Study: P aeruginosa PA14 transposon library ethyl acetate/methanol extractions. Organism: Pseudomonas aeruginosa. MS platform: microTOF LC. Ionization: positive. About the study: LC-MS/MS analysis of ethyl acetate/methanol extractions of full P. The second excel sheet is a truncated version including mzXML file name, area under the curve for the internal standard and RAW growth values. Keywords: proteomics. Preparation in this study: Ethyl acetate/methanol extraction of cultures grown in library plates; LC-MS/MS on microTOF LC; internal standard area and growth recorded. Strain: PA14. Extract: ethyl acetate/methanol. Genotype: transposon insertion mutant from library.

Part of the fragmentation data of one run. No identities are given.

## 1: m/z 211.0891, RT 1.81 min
<mass_to_charge>138.985 144.038 167.057 168.070 183.089 184.091 187.126 196.065 197.073 211.087</mass_to_charge>
<h>9 11 9 34 36 9 8 47 17 100</h>

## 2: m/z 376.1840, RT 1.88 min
<mass_to_charge>153.103 181.092 217.103 229.156 239.141 241.155 294.175 295.188 312.192 313.197</mass_to_charge>
<h>24 19 15 74 100 16 33 15 97 40</h>

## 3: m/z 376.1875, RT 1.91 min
<mass_to_charge>125.071 135.088 153.102 170.069 181.095 183.075 229.155 239.136 294.178 312.191</mass_to_charge>
<h>16 25 31 9 19 9 47 61 21 100</h>

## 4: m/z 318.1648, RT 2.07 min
<mass_to_charge>84.081 120.083 125.073 130.070 147.115 153.098 227.118 255.115 300.170 301.172</mass_to_charge>
<h>13 19 11 14 14 25 33 16 100 16</h>

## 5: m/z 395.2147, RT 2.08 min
<mass_to_charge>110.073 155.091 181.099 199.097 209.093 217.117 221.106 249.103 266.125 296.152</mass_to_charge>
<h>100 36 16 17 15 46 17 38 66 15</h>

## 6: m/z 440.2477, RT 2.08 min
<mass_to_charge>167.078 195.080 196.062 211.140 212.103 213.098 229.151 230.108 310.140 327.159</mass_to_charge>
<h>22 21 45 24 100 22 24 24 21 30</h>

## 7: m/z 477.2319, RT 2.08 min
<mass_to_charge>150.053 151.060 157.096 168.065 213.124 214.052 229.154 237.119 281.069 378.135</mass_to_charge>
<h>12 22 24 21 8 34 100 13 12 13</h>

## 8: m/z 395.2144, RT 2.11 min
<mass_to_charge>70.069 86.098 110.074 120.079 155.091 198.121 217.118 248.114 249.095 266.124</mass_to_charge>
<h>10 10 43 11 51 10 40 16 34 100</h>

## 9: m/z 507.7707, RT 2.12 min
<mass_to_charge>155.094 209.103 217.117 266.122 295.154 314.171 328.180 347.146 363.173 474.206</mass_to_charge>
<h>17 20 100 27 19 62 21 25 31 32</h>

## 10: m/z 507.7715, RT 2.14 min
<mass_to_charge>110.070 191.080 217.118 237.117 266.124 314.171 345.165 346.153 363.179 474.214</mass_to_charge>
<h>18 16 100 13 29 58 33 18 22 28</h>

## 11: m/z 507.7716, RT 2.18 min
<mass_to_charge>110.073 155.092 217.118 266.122 314.170 345.164 346.151 363.176 473.227 474.211</mass_to_charge>
<h>25 22 100 22 70 30 23 26 22 23</h>

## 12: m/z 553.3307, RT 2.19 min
<mass_to_charge>70.069 147.074 183.151 211.145 227.104 229.157 230.109 244.129 245.131 327.167</mass_to_charge>
<h>6 15 14 26 12 8 8 100 11 7</h>

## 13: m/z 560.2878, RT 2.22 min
<mass_to_charge>169.091 203.099 217.117 218.120 229.153 231.092 232.098 245.113 277.171 299.154</mass_to_charge>
<h>11 28 100 14 11 37 9 19 9 9</h>

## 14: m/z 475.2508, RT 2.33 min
<mass_to_charge>116.073 136.075 169.131 170.146 197.130 233.129 234.128 261.121 262.130 279.134</mass_to_charge>
<h>20 35 64 22 76 100 30 83 31 36</h>

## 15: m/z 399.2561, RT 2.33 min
<mass_to_charge>70.066 143.118 171.110 183.147 226.165 229.157 230.155 231.155 238.126 266.104</mass_to_charge>
<h>13 16 7 22 6 100 14 10 6 7</h>

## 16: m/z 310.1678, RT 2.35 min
<mass_to_charge>70.066 104.054 120.083 130.085 147.111 217.132 226.156 227.142 244.167 300.168</mass_to_charge>
<h>15 21 22 13 44 40 20 10 100 18</h>

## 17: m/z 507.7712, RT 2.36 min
<mass_to_charge>217.118 235.120 237.127 266.121 314.172 337.191 345.172 363.179 474.211 476.261</mass_to_charge>
<h>100 33 26 49 85 23 28 41 38 26</h>

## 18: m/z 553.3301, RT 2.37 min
<mass_to_charge>183.148 211.143 212.102 228.131 229.153 244.129 245.113 267.136 440.241 553.338</mass_to_charge>
<h>46 73 32 20 75 100 33 19 24 22</h>

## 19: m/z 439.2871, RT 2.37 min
<mass_to_charge>86.096 98.061 116.070 183.146 211.144 213.124 217.119 229.155 230.158 326.206</mass_to_charge>
<h>25 18 19 90 100 47 21 90 14 55</h>

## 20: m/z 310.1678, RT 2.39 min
<mass_to_charge>70.067 84.080 104.051 120.084 130.088 147.114 217.131 226.150 244.165 300.171</mass_to_charge>
<h>23 15 24 27 24 43 53 16 100 21</h>

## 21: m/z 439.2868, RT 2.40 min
<mass_to_charge>183.147 184.151 211.143 213.126 218.104 229.155 326.210 327.215 350.140 352.172</mass_to_charge>
<h>100 10 60 11 12 41 34 12 8 7</h>

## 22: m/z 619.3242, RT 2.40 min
<mass_to_charge>104.054 147.111 226.152 230.116 244.165 344.191 376.168 377.176 391.227 619.331</mass_to_charge>
<h>11 13 28 14 100 11 28 11 15 20</h>

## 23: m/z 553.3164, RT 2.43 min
<mass_to_charge>183.145 211.139 212.102 213.119 229.155 230.124 244.126 309.144 440.250 553.321</mass_to_charge>
<h>27 12 22 11 100 17 12 19 15 14</h>

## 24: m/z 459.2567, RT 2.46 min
<mass_to_charge>169.136 195.120 197.133 208.104 229.149 242.147 263.138 264.140 360.192 361.189</mass_to_charge>
<h>25 13 15 14 14 18 100 25 92 19</h>

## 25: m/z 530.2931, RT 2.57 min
<mass_to_charge>120.081 127.088 155.079 183.149 229.155 245.126 286.169 287.178 383.237 393.205</mass_to_charge>
<h>21 23 43 16 100 14 24 13 32 11</h>

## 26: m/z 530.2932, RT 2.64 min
<mass_to_charge>127.084 155.082 217.131 229.152 230.158 274.158 284.130 286.173 302.150 383.227</mass_to_charge>
<h>20 26 14 100 21 7 10 13 9 10</h>

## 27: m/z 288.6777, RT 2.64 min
<mass_to_charge>93.040 110.072 116.072 129.070 178.137 184.070 184.162 206.125 223.157 251.148</mass_to_charge>
<h>13 100 17 11 36 11 14 18 26 27</h>

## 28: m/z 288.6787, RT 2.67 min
<mass_to_charge>95.061 110.071 116.071 145.048 178.134 182.103 216.115 223.155 251.152 252.155</mass_to_charge>
<h>10 100 21 9 52 9 9 39 13 12</h>

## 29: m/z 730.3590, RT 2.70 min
<mass_to_charge>167.075 209.126 217.130 218.133 226.155 243.082 244.167 245.165 340.129 730.366</mass_to_charge>
<h>7 8 22 6 8 8 100 15 7 29</h>

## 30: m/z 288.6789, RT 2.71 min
<mass_to_charge>87.106 110.071 111.073 116.069 134.070 166.127 178.132 185.169 215.095 223.155</mass_to_charge>
<h>6 100 6 13 6 7 47 6 6 36</h>

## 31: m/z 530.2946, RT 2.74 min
<mass_to_charge>120.081 127.084 155.080 217.131 229.154 230.158 245.124 286.174 302.147 383.228</mass_to_charge>
<h>4 7 27 4 100 14 6 19 5 16</h>

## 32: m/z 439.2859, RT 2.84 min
<mass_to_charge>155.158 183.151 184.035 211.146 229.153 230.153 240.117 265.081 280.118 326.208</mass_to_charge>
<h>7 27 6 11 100 7 6 6 6 66</h>

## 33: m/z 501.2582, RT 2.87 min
<mass_to_charge>70.065 155.083 183.149 213.091 217.133 229.096 230.114 231.116 252.136 337.221</mass_to_charge>
<h>21 27 45 38 28 33 100 32 34 33</h>

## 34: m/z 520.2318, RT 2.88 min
<mass_to_charge>272.130 338.151 356.142 379.674 391.685 392.189 394.209 422.699 475.726 476.228</mass_to_charge>
<h>22 25 22 24 32 35 27 44 100 28</h>

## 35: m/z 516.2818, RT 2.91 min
<mass_to_charge>157.133 218.097 257.099 316.667 348.961 391.716 428.205 460.706 476.240 516.288</mass_to_charge>
<h>6 7 6 7 6 5 6 5 8 100</h>

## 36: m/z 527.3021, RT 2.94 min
<mass_to_charge>127.081 145.047 155.077 175.093 217.134 229.156 245.120 309.169 319.167 376.229</mass_to_charge>
<h>15 8 40 9 9 100 10 9 8 10</h>

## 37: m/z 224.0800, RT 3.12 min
<mass_to_charge>152.042 153.052 171.060 174.983 179.059 180.065 197.079 198.085 207.055 208.057</mass_to_charge>
<h>6 7 10 9 100 19 10 5 46 23</h>

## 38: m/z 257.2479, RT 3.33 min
<mass_to_charge>130.064 158.054 159.067 175.064 176.064 183.068 186.089 196.108 214.124 252.952</mass_to_charge>
<h>28 35 100 73 30 44 61 28 49 50</h>

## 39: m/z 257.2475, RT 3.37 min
<mass_to_charge>146.062 147.065 159.066 162.056 172.074 173.083 175.062 186.078 188.067 252.956</mass_to_charge>
<h>25 29 88 32 29 26 100 47 24 23</h>

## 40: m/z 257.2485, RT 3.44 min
<mass_to_charge>146.055 158.059 159.067 162.057 168.080 172.072 175.061 186.093 198.085 234.943</mass_to_charge>
<h>18 17 100 13 11 31 43 22 19 11</h>

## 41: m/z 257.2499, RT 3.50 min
<mass_to_charge>146.058 159.068 162.059 172.073 175.062 186.080 188.070 212.114 212.196 214.117</mass_to_charge>
<h>30 56 20 37 100 16 44 17 16 18</h>

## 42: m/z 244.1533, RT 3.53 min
<mass_to_charge>146.059 159.067 160.068 172.075 173.080 184.075 185.077 186.089 213.108 216.969</mass_to_charge>
<h>11 56 10 18 13 100 27 22 12 11</h>

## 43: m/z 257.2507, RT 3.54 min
<mass_to_charge>146.057 158.062 159.069 162.055 175.063 186.082 188.073 198.085 202.089 212.199</mass_to_charge>
<h>19 18 93 20 100 46 31 22 21 35</h>

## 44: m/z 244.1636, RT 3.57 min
<mass_to_charge>146.062 147.065 159.068 168.080 172.074 184.077 186.059 199.100 230.931 242.153</mass_to_charge>
<h>10 21 100 11 14 31 18 11 11 12</h>

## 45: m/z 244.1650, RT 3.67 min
<mass_to_charge>146.059 158.068 159.067 160.071 172.074 173.083 175.062 186.054 242.152 244.169</mass_to_charge>
<h>9 9 49 11 9 10 30 14 15 100</h>

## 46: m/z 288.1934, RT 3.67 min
<mass_to_charge>147.064 159.068 162.056 175.060 184.076 186.087 198.086 270.187 286.178 288.196</mass_to_charge>
<h>14 26 11 23 30 12 36 13 48 100</h>

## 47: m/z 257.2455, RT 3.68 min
<mass_to_charge>146.063 158.059 159.067 162.056 172.075 175.063 183.062 184.075 188.065 198.089</mass_to_charge>
<h>14 15 100 9 13 70 10 17 10 18</h>

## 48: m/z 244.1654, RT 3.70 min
<mass_to_charge>84.961 146.061 148.064 158.057 159.067 160.073 172.074 175.059 242.151 244.169</mass_to_charge>
<h>3 12 4 5 64 7 21 10 12 100</h>

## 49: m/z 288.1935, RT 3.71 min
<mass_to_charge>159.069 160.074 175.059 184.076 188.067 198.092 270.185 271.188 286.175 288.197</mass_to_charge>
<h>44 16 23 30 23 20 37 20 60 100</h>

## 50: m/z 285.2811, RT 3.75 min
<mass_to_charge>159.067 162.053 172.079 175.058 198.091 199.097 225.960 240.231 268.165 270.184</mass_to_charge>
<h>100 24 81 51 73 36 23 93 25 64</h>

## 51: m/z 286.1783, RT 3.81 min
<mass_to_charge>158.060 159.070 160.070 175.067 184.074 185.083 186.060 240.231 270.186 286.179</mass_to_charge>
<h>25 46 24 33 43 24 22 31 41 100</h>

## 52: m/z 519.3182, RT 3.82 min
<mass_to_charge>159.068 242.145 258.150 259.151 260.164 261.167 290.713 333.118 456.025 516.824</mass_to_charge>
<h>5 4 13 3 100 16 3 3 3 3</h>

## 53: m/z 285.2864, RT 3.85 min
<mass_to_charge>159.069 174.053 175.059 184.076 186.057 198.089 199.095 226.113 240.233 270.188</mass_to_charge>
<h>54 45 41 61 76 100 27 37 85 69</h>

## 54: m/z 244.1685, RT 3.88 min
<mass_to_charge>130.064 159.067 160.073 172.075 173.082 175.063 184.077 185.081 242.148 244.170</mass_to_charge>
<h>7 31 5 16 6 11 12 10 5 100</h>

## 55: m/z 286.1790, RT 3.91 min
<mass_to_charge>159.066 162.055 175.058 176.068 183.071 184.076 186.082 198.090 240.234 286.181</mass_to_charge>
<h>56 23 47 15 17 45 14 62 31 100</h>

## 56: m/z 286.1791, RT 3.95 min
<mass_to_charge>158.058 159.067 160.073 162.050 184.074 185.079 186.055 198.090 240.230 286.181</mass_to_charge>
<h>21 35 19 17 32 17 22 25 56 100</h>

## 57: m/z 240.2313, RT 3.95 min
<mass_to_charge>130.064 149.027 159.068 168.077 170.061 172.075 184.075 185.084 186.085 198.085</mass_to_charge>
<h>7 5 25 5 5 9 100 60 15 7</h>

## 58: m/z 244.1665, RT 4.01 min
<mass_to_charge>146.060 158.059 159.067 160.070 172.072 173.079 184.070 186.055 242.154 244.170</mass_to_charge>
<h>6 7 43 6 14 6 10 17 16 100</h>

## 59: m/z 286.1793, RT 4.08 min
<mass_to_charge>158.061 159.067 162.054 172.078 175.063 184.074 185.080 198.089 240.231 286.180</mass_to_charge>
<h>14 42 25 18 42 26 15 30 38 100</h>

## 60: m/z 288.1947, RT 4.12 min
<mass_to_charge>158.059 159.067 162.053 172.076 175.062 184.073 186.087 198.089 286.180 288.195</mass_to_charge>
<h>8 42 10 15 18 23 18 14 51 100</h>

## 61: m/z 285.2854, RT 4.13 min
<mass_to_charge>158.057 159.065 160.073 162.054 175.060 183.066 184.075 185.079 186.058 198.090</mass_to_charge>
<h>35 85 26 22 31 25 69 24 55 100</h>

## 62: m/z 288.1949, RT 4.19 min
<mass_to_charge>158.062 159.068 162.052 172.076 175.062 184.076 186.083 198.089 286.181 288.195</mass_to_charge>
<h>9 32 12 10 12 12 11 17 20 100</h>

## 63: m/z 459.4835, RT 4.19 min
<mass_to_charge>184.148 200.239 230.246 231.257 260.161 261.161 262.173 272.195 308.867 316.169</mass_to_charge>
<h>8 19 100 16 73 8 12 6 6 6</h>

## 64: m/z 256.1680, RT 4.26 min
<mass_to_charge>146.063 159.068 172.075 174.057 175.062 184.073 185.081 186.054 188.072 256.170</mass_to_charge>
<h>26 67 21 40 63 36 22 100 18 73</h>

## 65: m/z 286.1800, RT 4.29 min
<mass_to_charge>158.059 159.068 162.052 172.076 175.062 183.066 184.074 198.089 212.107 286.181</mass_to_charge>
<h>18 54 21 25 33 17 42 52 15 100</h>

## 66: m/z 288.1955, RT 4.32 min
<mass_to_charge>158.059 159.067 162.053 172.075 175.062 184.075 186.085 198.091 286.179 288.195</mass_to_charge>
<h>8 28 11 10 17 12 11 13 36 100</h>

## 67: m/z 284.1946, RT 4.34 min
<mass_to_charge>146.058 158.060 159.067 160.078 175.061 183.071 184.075 186.061 198.091 212.108</mass_to_charge>
<h>26 27 65 23 38 26 80 28 100 22</h>

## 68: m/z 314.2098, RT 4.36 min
<mass_to_charge>158.060 159.068 160.074 172.073 175.059 184.077 185.086 268.261 269.269 314.205</mass_to_charge>
<h>42 21 22 25 20 33 14 48 18 100</h>

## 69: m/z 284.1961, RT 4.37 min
<mass_to_charge>158.061 159.068 162.054 172.076 175.060 183.067 184.074 186.058 198.091 284.197</mass_to_charge>
<h>54 85 74 57 69 88 93 77 100 49</h>

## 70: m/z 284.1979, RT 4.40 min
<mass_to_charge>146.061 158.059 159.066 175.062 183.068 184.076 186.056 188.070 198.091 284.200</mass_to_charge>
<h>39 44 77 65 43 97 61 38 100 39</h>

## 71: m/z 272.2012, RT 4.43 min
<mass_to_charge>159.068 160.073 168.080 172.076 173.080 184.076 185.082 186.087 270.186 272.202</mass_to_charge>
<h>35 6 5 19 4 26 17 7 39 100</h>

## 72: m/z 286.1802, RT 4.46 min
<mass_to_charge>158.060 159.068 162.055 172.075 175.062 183.068 184.075 185.081 198.091 286.181</mass_to_charge>
<h>15 44 17 16 17 16 37 15 54 100</h>

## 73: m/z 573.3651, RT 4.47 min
<mass_to_charge>286.179 287.183 288.196 289.198 298.210 450.989</mass_to_charge>
<h>100 14 28 4 2 2</h>

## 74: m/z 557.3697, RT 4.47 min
<mass_to_charge>159.066 162.045 270.184 271.190 272.201 273.203 286.180 287.181 288.195 289.196</mass_to_charge>
<h>15 7 100 13 78 13 100 28 48 9</h>

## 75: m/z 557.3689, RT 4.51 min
<mass_to_charge>159.057 270.184 271.183 272.201 273.204 282.995 284.200 286.176 288.195 289.198</mass_to_charge>
<h>10 76 19 81 18 10 13 24 100 13</h>

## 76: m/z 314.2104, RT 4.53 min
<mass_to_charge>159.068 160.073 162.054 172.078 175.065 176.073 184.076 268.262 312.200 314.212</mass_to_charge>
<h>55 20 13 24 29 15 31 37 23 100</h>

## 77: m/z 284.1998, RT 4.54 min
<mass_to_charge>158.063 159.068 160.074 172.074 175.062 184.076 186.056 188.071 198.092 284.202</mass_to_charge>
<h>10 67 21 41 47 22 50 11 23 100</h>

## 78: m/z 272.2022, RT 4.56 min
<mass_to_charge>159.069 160.072 168.081 172.076 173.081 184.077 185.082 186.090 270.187 272.204</mass_to_charge>
<h>25 5 2 19 4 16 9 4 20 100</h>

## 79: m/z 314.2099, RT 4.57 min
<mass_to_charge>158.061 159.068 160.073 172.076 175.061 184.075 196.079 216.096 268.265 314.210</mass_to_charge>
<h>16 34 20 26 22 16 17 14 18 100</h>

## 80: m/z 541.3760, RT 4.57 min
<mass_to_charge>270.185 271.187 272.201 273.205 274.206 288.190</mass_to_charge>
<h>42 4 100 19 3 2</h>

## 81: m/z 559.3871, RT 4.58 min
<mass_to_charge>159.071 270.185 271.189 272.201 273.206 288.196 289.200 290.212</mass_to_charge>
<h>2 36 9 100 17 82 12 2</h>

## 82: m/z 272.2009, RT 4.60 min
<mass_to_charge>159.068 160.071 168.081 172.075 173.081 184.076 185.082 186.086 270.185 272.202</mass_to_charge>
<h>27 3 3 14 4 21 12 6 22 100</h>

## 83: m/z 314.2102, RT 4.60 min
<mass_to_charge>159.068 160.073 162.055 172.074 175.060 184.075 188.071 198.092 268.262 314.211</mass_to_charge>
<h>43 19 13 37 18 24 14 17 16 100</h>

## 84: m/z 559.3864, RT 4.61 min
<mass_to_charge>189.006 260.195 264.147 270.186 271.184 272.201 273.202 286.172 288.198 328.816</mass_to_charge>
<h>5 6 6 35 16 73 16 6 100 8</h>

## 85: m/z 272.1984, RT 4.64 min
<mass_to_charge>159.068 160.072 172.076 173.077 175.063 184.076 185.084 186.060 270.185 272.199</mass_to_charge>
<h>36 7 20 5 9 20 19 21 47 100</h>

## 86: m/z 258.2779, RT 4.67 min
<mass_to_charge>136.919 146.060 147.065 175.062 186.056 188.069 202.079 240.260 256.301 258.281</mass_to_charge>
<h>7 17 32 100 21 37 10 15 16 20</h>

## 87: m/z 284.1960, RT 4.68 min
<mass_to_charge>146.059 147.063 159.065 174.050 175.061 184.074 186.053 188.070 198.086 284.198</mass_to_charge>
<h>29 12 14 18 100 11 96 24 10 19</h>

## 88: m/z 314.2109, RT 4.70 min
<mass_to_charge>158.058 159.067 160.074 162.053 172.073 175.060 176.069 184.073 198.087 314.212</mass_to_charge>
<h>10 52 10 17 26 17 10 16 13 100</h>

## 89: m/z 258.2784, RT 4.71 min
<mass_to_charge>146.062 147.068 175.060 186.053 187.056 189.089 240.274 241.267 256.297 258.280</mass_to_charge>
<h>19 22 100 21 10 9 10 9 31 25</h>

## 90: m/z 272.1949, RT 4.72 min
<mass_to_charge>146.061 159.066 172.073 175.064 184.075 185.081 186.059 199.100 270.183 272.199</mass_to_charge>
<h>27 45 19 19 33 40 17 16 40 100</h>

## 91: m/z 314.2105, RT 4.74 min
<mass_to_charge>158.060 159.067 172.075 174.055 175.064 184.074 185.081 198.090 312.198 314.211</mass_to_charge>
<h>9 52 16 8 15 39 12 8 12 100</h>

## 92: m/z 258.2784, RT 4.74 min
<mass_to_charge>146.059 147.068 175.062 176.069 186.055 188.068 189.076 240.268 256.297 258.278</mass_to_charge>
<h>18 25 100 16 26 43 23 24 58 39</h>

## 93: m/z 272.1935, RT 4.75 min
<mass_to_charge>146.062 159.066 160.069 172.074 175.059 184.072 185.083 186.059 270.182 272.197</mass_to_charge>
<h>14 34 12 23 29 23 15 30 37 100</h>

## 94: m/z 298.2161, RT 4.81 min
<mass_to_charge>159.067 160.074 172.076 173.080 184.076 186.090 198.092 212.102 296.198 298.216</mass_to_charge>
<h>40 5 27 9 14 5 8 5 17 100</h>

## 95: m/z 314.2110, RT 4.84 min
<mass_to_charge>159.068 162.055 172.074 174.054 175.062 184.074 188.071 198.090 202.085 314.211</mass_to_charge>
<h>29 14 23 11 29 15 15 14 9 100</h>

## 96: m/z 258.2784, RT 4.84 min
<mass_to_charge>147.066 175.063 186.053 188.072 210.982 214.123 218.944 240.269 256.303 258.277</mass_to_charge>
<h>52 48 20 20 16 24 19 49 100 59</h>

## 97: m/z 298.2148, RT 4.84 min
<mass_to_charge>159.067 172.077 175.060 184.073 185.082 186.089 198.089 210.090 296.201 298.214</mass_to_charge>
<h>35 23 12 17 10 11 10 18 25 100</h>

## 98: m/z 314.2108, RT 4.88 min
<mass_to_charge>159.067 172.075 175.061 184.077 186.060 188.072 189.078 198.089 312.222 314.211</mass_to_charge>
<h>19 13 28 10 9 12 7 7 11 100</h>

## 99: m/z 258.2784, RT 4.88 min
<mass_to_charge>146.057 147.071 173.083 175.060 186.055 188.071 240.268 241.273 256.301 258.281</mass_to_charge>
<h>25 13 18 100 20 28 17 15 41 43</h>

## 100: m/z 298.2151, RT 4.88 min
<mass_to_charge>159.069 160.070 172.076 173.081 184.075 185.081 186.084 198.085 296.206 298.216</mass_to_charge>
<h>27 10 16 4 17 16 8 7 6 100</h>

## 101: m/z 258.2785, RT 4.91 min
<mass_to_charge>133.059 136.056 146.062 147.065 167.049 175.063 186.051 188.066 189.087 258.278</mass_to_charge>
<h>10 11 18 11 12 100 19 14 9 53</h>

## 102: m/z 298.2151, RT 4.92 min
<mass_to_charge>158.055 159.068 160.074 172.074 173.078 184.075 185.083 186.088 296.198 298.216</mass_to_charge>
<h>3 25 4 15 6 22 17 6 4 100</h>

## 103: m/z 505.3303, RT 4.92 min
<mass_to_charge>84.088 95.076 107.084 111.119 135.118 153.125 154.132 170.152 171.136 503.353</mass_to_charge>
<h>5 6 7 13 30 100 19 5 71 25</h>

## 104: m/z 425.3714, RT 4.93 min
<mass_to_charge>80.058 209.984 263.112 289.012 289.161 290.024 294.935 322.309 323.312 324.317</mass_to_charge>
<h>5 5 7 14 6 5 6 100 19 8</h>

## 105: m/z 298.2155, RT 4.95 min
<mass_to_charge>159.066 172.075 173.082 184.073 185.081 186.089 198.089 210.092 296.197 298.217</mass_to_charge>
<h>32 17 5 32 15 10 5 7 11 100</h>

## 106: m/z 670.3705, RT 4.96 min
<mass_to_charge>153.127 171.136 245.043 315.105 331.134 333.119 357.179 381.258 503.249 527.321</mass_to_charge>
<h>29 21 20 62 23 39 36 100 31 65</h>

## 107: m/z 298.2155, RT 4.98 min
<mass_to_charge>159.068 160.076 168.082 172.074 173.080 184.075 185.082 186.087 198.090 298.217</mass_to_charge>
<h>30 4 3 12 4 19 17 6 4 100</h>

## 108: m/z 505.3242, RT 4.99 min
<mass_to_charge>101.063 135.115 153.128 154.126 171.140 172.140 177.114 388.103 503.354 505.318</mass_to_charge>
<h>6 26 100 20 42 6 6 6 44 39</h>

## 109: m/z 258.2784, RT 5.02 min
<mass_to_charge>146.061 147.065 158.062 175.061 176.064 188.076 189.075 198.094 200.072 225.070</mass_to_charge>
<h>11 27 13 100 11 17 10 9 10 10</h>

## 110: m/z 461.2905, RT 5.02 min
<mass_to_charge>166.102 181.038 225.146 294.146 297.204 332.176 369.160 396.245 400.940 459.328</mass_to_charge>
<h>9 8 7 9 8 7 8 7 8 100</h>

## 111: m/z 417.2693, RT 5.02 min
<mass_to_charge>136.919 144.073 156.989 284.143 289.012 300.002 307.016 321.003 358.104 415.304</mass_to_charge>
<h>15 14 13 14 41 21 23 17 14 100</h>

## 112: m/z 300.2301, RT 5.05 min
<mass_to_charge>159.066 168.082 172.075 173.085 184.075 185.082 186.089 198.087 298.216 300.232</mass_to_charge>
<h>28 4 19 4 22 13 6 5 69 100</h>

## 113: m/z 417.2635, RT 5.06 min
<mass_to_charge>179.951 190.953 263.971 276.153 289.012 307.020 331.155 333.991 376.972 415.303</mass_to_charge>
<h>8 8 7 11 18 19 7 7 9 100</h>

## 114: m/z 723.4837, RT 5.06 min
<mass_to_charge>140.086 144.081 286.178 300.224 371.177 395.244 400.278 429.261 721.820 723.490</mass_to_charge>
<h>4 4 3 4 4 5 4 4 4 100</h>

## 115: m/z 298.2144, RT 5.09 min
<mass_to_charge>159.069 160.079 168.082 172.076 173.083 184.076 185.085 186.089 198.094 298.217</mass_to_charge>
<h>18 2 7 17 4 23 17 11 5 100</h>

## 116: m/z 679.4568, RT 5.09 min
<mass_to_charge>85.027 129.056 153.130 161.134 163.146 171.137 181.154 199.169 239.091 275.110</mass_to_charge>
<h>23 24 100 37 17 73 38 32 36 20</h>

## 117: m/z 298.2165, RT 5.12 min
<mass_to_charge>159.068 160.073 168.080 172.075 173.084 184.075 185.082 186.088 198.090 298.217</mass_to_charge>
<h>26 2 7 20 3 40 25 8 2 100</h>

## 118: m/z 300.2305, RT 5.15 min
<mass_to_charge>159.068 160.072 172.075 173.079 184.074 185.081 186.087 198.094 298.214 300.231</mass_to_charge>
<h>22 5 14 3 19 10 3 3 36 100</h>
